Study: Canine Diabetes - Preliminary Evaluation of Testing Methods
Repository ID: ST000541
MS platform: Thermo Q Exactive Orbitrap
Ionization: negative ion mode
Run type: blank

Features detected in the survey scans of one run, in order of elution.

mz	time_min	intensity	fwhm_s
102.9329	15.98	1.3e5	250
163.9079	15.98	4.7e4	83
193.9324	15.98	3.1e4	2
158.0549	15.98	2.8e4	4
354.8285	15.98	2.0e4	10
173.1182	15.98	2.0e4	2
124.0276	15.98	7.1e4	56
175.8872	15.98	2.9e4	2
133.0156	15.99	2.7e4	5
204.9346	15.99	2.6e4	6
332.8462	15.99	2.5e4	4
142.0157	15.99	2.2e4	2
106.0696	15.99	2.1e4	6
230.1044	15.99	2.1e4	4
191.9507	15.99	1.9e4	13
130.8779	16.00	3.4e4	25
176.0464	16.00	2.6e4	4
154.0621	16.00	4.1e4	10
140.8873	16.00	3.4e4	3
125.0549	16.00	3.1e4	9
94.0042	16.01	6.2e4	39
116.7951	16.01	2.0e4	2
196.9023	16.01	1.9e4	3
117.0604	16.01	2.6e4	2
128.0356	16.02	2.2e4	3
170.9442	16.02	2.5e4	1
163.9313	16.02	2.0e4	3
157.0614	16.02	1.9e4	1
140.9396	16.03	2.2e4	2
238.0842	16.03	2.1e4	2
185.0465	16.04	3.7e4	2
816.5810	16.04	2.1e4	1
151.0261	16.04	2.0e4	2
904.5335	16.04	1.9e4	3
84.0086	16.05	4.0e4	22
139.0512	16.05	2.1e4	2
94.9248	16.05	2.0e4	2
94.0406	16.05	3.8e4	4
96.0200	16.05	2.1e4	3
198.8970	16.06	1.9e4	1
166.0407	16.07	2.2e4	1
330.8986	16.07	1.9e4	3
131.0712	16.07	1.9e4	6
149.0546	16.07	2.1e4	1
925.5096	16.08	2.6e4	5
538.1268	16.08	2.3e4	7
340.8591	16.08	2.1e4	4
147.0311	16.09	9.2e4	7
156.0315	16.09	7.5e4	1
144.0316	16.09	5.0e4	2
128.0254	16.09	4.5e4	1
187.0736	16.09	4.4e4	2
237.0892	16.09	3.9e4	2
129.0204	16.09	3.8e4	1
120.0440	16.09	3.8e4	2
191.0937	16.09	3.5e4	4
189.0416	16.09	3.4e4	4
133.0599	16.09	3.4e4	2
201.0780	16.09	3.4e4	2
142.0159	16.09	3.3e4	1
174.9261	16.09	3.1e4	2
228.0891	16.09	2.9e4	2
172.0276	16.09	2.7e4	3
218.1045	16.09	2.6e4	3
151.0127	16.09	2.5e4	1
311.1684	16.09	2.2e4	4
226.0842	16.09	2.2e4	1
203.0574	16.09	2.1e4	2
206.9324	16.09	2.1e4	1
129.0560	16.09	2.1e4	2
172.0515	16.09	2.1e4	5
139.0511	16.09	1.9e4	3
194.0471	16.09	1.9e4	2
130.0285	16.10	5.6e4	1
121.0598	16.10	4.5e4	3
840.5797	16.10	2.9e4	2
145.0398	16.10	2.2e4	2
136.0150	16.10	1.9e4	3
145.0154	16.10	2.8e4	2
238.0844	16.11	2.0e4	3
164.0827	16.11	2.8e4	2
158.9405	16.11	2.6e4	3
870.5511	16.11	2.1e4	6
162.0421	16.11	1.9e4	2
162.8424	16.11	2.1e4	2
330.8987	16.12	1.9e4	2
119.9329	16.12	4.9e4	177
121.9047	16.14	1.9e4	2
124.0153	16.14	2.5e4	2
209.0676	16.14	2.2e4	9
101.0241	16.14	2.0e4	3
117.0458	16.15	4.4e4	3
275.0112	16.15	2.3e4	3
181.0730	16.15	2.0e4	3
881.6091	16.15	2.2e4	2
179.0938	16.16	2.2e4	2
200.0940	16.17	9.0e4	1
214.0733	16.17	7.3e4	1
144.0445	16.17	5.1e4	1
174.0670	16.17	5.0e4	2
142.0158	16.17	4.3e4	2
201.0781	16.17	4.2e4	4
188.0940	16.17	3.8e4	6
81.0453	16.17	3.7e4	3
119.0442	16.17	3.6e4	1
205.0730	16.17	3.3e4	3
199.0623	16.17	3.3e4	1
243.0997	16.17	3.2e4	1
159.0420	16.17	3.0e4	2
183.0423	16.17	2.9e4	1
226.0843	16.17	2.8e4	3
185.0467	16.17	2.7e4	4
227.0685	16.17	2.5e4	2
122.0722	16.17	2.5e4	2
206.0680	16.17	2.2e4	3
170.9442	16.17	2.0e4	3
194.0568	16.17	2.0e4	2
207.0886	16.17	1.9e4	2
181.0519	16.17	3.9e4	6
114.0098	16.17	3.8e4	4
228.0891	16.17	3.4e4	2
164.0827	16.17	3.1e4	2
201.0891	16.17	2.6e4	4
172.0707	16.17	2.5e4	2
154.0410	16.17	2.5e4	3
135.0392	16.17	2.2e4	2
215.0687	16.17	2.1e4	4
116.9643	16.18	6.6e4	2
122.0554	16.18	2.1e4	1
151.0260	16.18	2.2e4	5
332.8462	16.18	2.1e4	2
342.8545	16.18	2.1e4	2
150.9344	16.19	2.8e4	6
162.0422	16.19	2.1e4	2
192.0888	16.19	2.1e4	8
116.8946	16.20	1.1e5	29
206.9667	16.20	3.0e4	5
94.9804	16.20	2.8e4	3
117.0604	16.21	2.3e4	2
170.0722	16.21	2.0e4	1
96.0326	16.21	2.9e4	2
96.0201	16.21	2.0e4	5
163.9313	16.21	1.9e4	3
117.0288	16.22	5.4e4	12
197.0580	16.22	4.7e4	2
142.0159	16.22	4.3e4	2
90.9801	16.22	3.1e4	14
199.0624	16.22	2.8e4	1
203.0938	16.22	2.5e4	4
217.0838	16.22	2.2e4	1
212.0576	16.22	2.2e4	2
84.0218	16.22	2.2e4	4
145.0154	16.22	2.1e4	1
153.0306	16.22	2.0e4	7
110.0248	16.22	2.0e4	3
920.5624	16.23	3.1e4	5
157.0615	16.23	2.1e4	5
103.0175	16.23	2.1e4	3
747.5669	16.23	1.9e4	3
150.9977	16.24	1.9e4	3
116.9621	16.24	1.1e5	2
533.1821	16.24	3.6e4	4
108.0566	16.25	1.0e5	1
112.0517	16.25	1.0e5	1
98.0243	16.25	7.0e4	11
193.0728	16.25	4.8e4	6
84.0198	16.25	4.2e4	3
155.0461	16.25	3.9e4	7
101.0355	16.25	3.5e4	2
96.0087	16.25	3.3e4	2
96.0200	16.25	2.8e4	1
180.0414	16.25	2.7e4	1
75.0081	16.25	2.5e4	6
149.0831	16.25	2.5e4	1
168.0413	16.25	2.3e4	1
86.0244	16.25	2.1e4	5
221.8493	16.26	1.9e4	6
881.6087	16.27	1.9e4	3
606.4091	16.28	5.4e4	13
170.0562	16.29	2.4e4	2
137.0550	16.29	2.4e4	2
870.5493	16.29	2.2e4	9
383.1890	16.29	2.1e4	1
950.5177	16.29	2.0e4	5
116.9604	16.29	1.0e5	4
119.0487	16.29	4.6e4	5
181.0518	16.29	4.3e4	2
123.0315	16.29	4.1e4	2
186.0423	16.29	3.4e4	4
209.0581	16.29	2.8e4	2
145.0153	16.29	2.7e4	2
149.0547	16.29	2.1e4	2
122.0722	16.29	2.1e4	3
144.0566	16.30	1.3e5	19
162.0673	16.30	1.1e5	26
141.0207	16.30	9.5e4	1
170.0472	16.30	9.2e4	4
132.0205	16.30	7.8e4	9
130.0285	16.30	6.0e4	1
214.0733	16.30	5.8e4	3
118.0045	16.30	5.6e4	6
128.0254	16.30	4.6e4	9
142.0157	16.30	3.9e4	1
129.0204	16.30	3.6e4	7
138.0309	16.30	3.0e4	1
203.0937	16.30	2.7e4	2
184.0718	16.30	2.7e4	3
199.0627	16.30	2.6e4	3
106.0697	16.30	2.4e4	5
162.0422	16.30	2.1e4	2
212.0576	16.30	2.0e4	2
283.2640	16.30	1.9e4	6
160.0277	16.30	1.9e4	3
84.0279	16.30	1.1e5	62
108.0394	16.30	5.3e4	20
200.0578	16.30	4.8e4	16
176.0828	16.30	2.5e4	3
187.0816	16.30	2.3e4	2
218.1045	16.30	2.3e4	2
605.4054	16.30	1.3e5	14
226.0733	16.30	2.3e4	3
845.5648	16.30	2.2e4	3
284.8410	16.31	2.1e4	7
148.0629	16.32	7.7e4	2
216.0889	16.32	6.8e4	3
116.9641	16.32	6.0e4	3
193.0727	16.32	5.7e4	1
168.0777	16.32	5.4e4	3
93.0203	16.32	4.6e4	2
167.0574	16.32	4.2e4	1
212.0940	16.32	3.9e4	4
125.0469	16.32	3.7e4	2
139.0511	16.32	3.6e4	3
168.0413	16.32	3.5e4	1
201.0891	16.32	3.5e4	2
157.0617	16.32	3.3e4	3
232.0836	16.32	3.3e4	2
172.0279	16.32	3.2e4	9
192.0892	16.32	3.1e4	1
114.0195	16.32	3.1e4	18
220.0838	16.32	2.9e4	2
111.0393	16.32	2.9e4	2
217.0838	16.32	2.8e4	2
151.0511	16.32	2.7e4	3
206.9674	16.32	2.4e4	1
149.0831	16.32	2.3e4	2
206.0682	16.32	2.2e4	4
82.0293	16.32	1.2e5	42
84.9507	16.32	8.0e4	35
183.0673	16.32	6.4e4	13
431.1948	16.32	3.2e4	6
179.0938	16.32	2.7e4	3
112.0153	16.32	2.5e4	3
136.0150	16.32	2.1e4	2
118.0237	16.32	2.5e4	2
325.1840	16.33	1.9e4	3
128.0354	16.34	2.1e4	5
164.0827	16.35	4.2e4	5
144.0201	16.35	2.9e4	6
207.0887	16.35	2.5e4	4
158.9406	16.35	2.4e4	2
299.9189	16.35	2.3e4	3
171.0312	16.35	2.0e4	2
154.0410	16.36	2.4e4	4
96.0201	16.36	2.4e4	3
215.0687	16.36	1.9e4	2
117.0606	16.36	2.3e4	1
164.0658	16.37	4.3e4	4
221.8003	16.37	3.0e4	2
161.9135	16.37	2.2e4	2
90.9812	16.38	2.6e4	1
121.9047	16.38	1.9e4	3
122.0722	16.39	2.2e4	2
150.9976	16.39	2.1e4	5
235.0736	16.39	2.0e4	4
217.0731	16.39	1.9e4	2
212.0574	16.39	1.9e4	4
767.5423	16.39	2.5e4	7
186.9139	16.39	2.0e4	8
110.0439	16.40	5.1e4	5
904.5324	16.40	3.9e4	3
224.0940	16.40	2.4e4	3
84.0218	16.40	2.3e4	1
102.0097	16.40	3.2e4	2
103.0176	16.40	3.0e4	4
105.0329	16.40	2.9e4	2
172.8707	16.40	2.0e4	2
128.0354	16.40	1.9e4	4
277.0094	16.40	1.9e4	2
115.0514	16.40	3.3e4	4
203.0573	16.41	3.1e4	1
806.5856	16.41	2.2e4	6
203.0685	16.41	2.1e4	3
876.5784	16.41	2.6e4	2
923.5826	16.41	2.2e4	2
845.5645	16.42	2.0e4	2
116.8968	16.42	9.3e4	2
878.5914	16.43	1.3e5	113
923.4955	16.43	2.1e4	6
149.0547	16.43	2.1e4	6
116.9617	16.43	1.1e5	15
98.0356	16.43	9.4e4	13
188.0940	16.43	3.7e4	4
96.0326	16.43	2.9e4	2
145.0399	16.43	2.8e4	2
86.0243	16.43	2.2e4	3
123.0199	16.44	9.2e4	60
126.0311	16.44	7.6e4	34
164.0579	16.44	7.4e4	2
93.0202	16.44	7.0e4	1
88.0036	16.44	6.7e4	1
177.0417	16.44	6.0e4	2
174.0671	16.44	4.1e4	7
217.0839	16.44	3.7e4	2
112.0155	16.44	3.7e4	1
159.0420	16.44	3.7e4	2
201.0891	16.44	3.6e4	2
185.0579	16.44	3.6e4	2
168.0412	16.44	3.5e4	2
209.0677	16.44	3.3e4	3
141.0304	16.44	3.3e4	2
181.0732	16.44	3.1e4	2
151.0259	16.44	2.8e4	1
238.0843	16.44	2.6e4	3
232.9323	16.44	2.6e4	9
207.0886	16.44	2.4e4	1
232.0839	16.44	2.2e4	2
183.0422	16.44	2.5e4	1
83.9299	16.44	2.1e4	5
775.5974	16.45	2.1e4	2
879.5944	16.45	7.0e4	66
841.5809	16.45	2.2e4	7
277.0088	16.45	1.9e4	2
844.5614	16.46	3.9e4	37
766.5389	16.46	4.4e4	24
121.0406	16.47	1.3e5	18
187.0624	16.47	1.1e5	21
138.0671	16.47	1.1e5	30
113.0354	16.47	1.1e5	1
152.0464	16.47	1.0e5	1
190.0733	16.47	1.0e5	21
179.0574	16.47	1.0e5	1
166.0620	16.47	9.7e4	4
127.0514	16.47	9.5e4	19
188.0577	16.47	9.1e4	12
154.0622	16.47	8.8e4	1
151.0623	16.47	8.6e4	4
225.0891	16.47	8.4e4	9
210.0784	16.47	8.1e4	19
193.0728	16.47	8.1e4	1
176.0577	16.47	7.9e4	1
137.0468	16.47	7.9e4	7
174.0784	16.47	7.8e4	7
162.0783	16.47	6.3e4	1
178.0621	16.47	6.2e4	3
204.0888	16.47	6.2e4	6
168.0777	16.47	6.2e4	4
205.0730	16.47	6.0e4	1
178.0734	16.47	5.8e4	1
137.0354	16.47	5.7e4	7
191.0936	16.47	5.4e4	1
123.0314	16.47	5.3e4	3
187.0736	16.47	5.3e4	7
167.0573	16.47	5.1e4	1
132.0319	16.47	4.5e4	9
155.0460	16.47	4.5e4	1
192.0889	16.47	4.5e4	2
176.0465	16.47	4.2e4	2
181.0730	16.47	3.9e4	1
180.0777	16.47	3.9e4	2
229.0840	16.47	3.9e4	8
207.0887	16.47	3.8e4	1
217.0839	16.47	3.8e4	1
220.0838	16.47	3.8e4	1
218.0681	16.47	3.8e4	1
201.0891	16.47	3.7e4	1
158.0361	16.47	3.7e4	9
215.0686	16.47	3.7e4	1
182.0565	16.47	3.6e4	1
139.0511	16.47	3.5e4	1
138.0308	16.47	3.4e4	3
135.0200	16.47	3.3e4	12
139.0624	16.47	3.1e4	1
143.0456	16.47	3.1e4	2
255.0998	16.47	3.0e4	2
227.0686	16.47	3.0e4	2
187.0980	16.47	2.9e4	6
151.0511	16.47	2.7e4	1
311.1687	16.47	2.5e4	2
153.0305	16.47	2.3e4	7
97.0405	16.47	1.2e5	52
135.0311	16.47	1.0e5	61
89.0141	16.47	9.8e4	49
105.0455	16.47	9.6e4	60
133.0408	16.47	8.6e4	19
165.0780	16.47	8.4e4	12
146.0472	16.47	7.4e4	8
156.0314	16.47	7.0e4	8
99.0198	16.47	5.9e4	54
115.0304	16.47	5.5e4	11
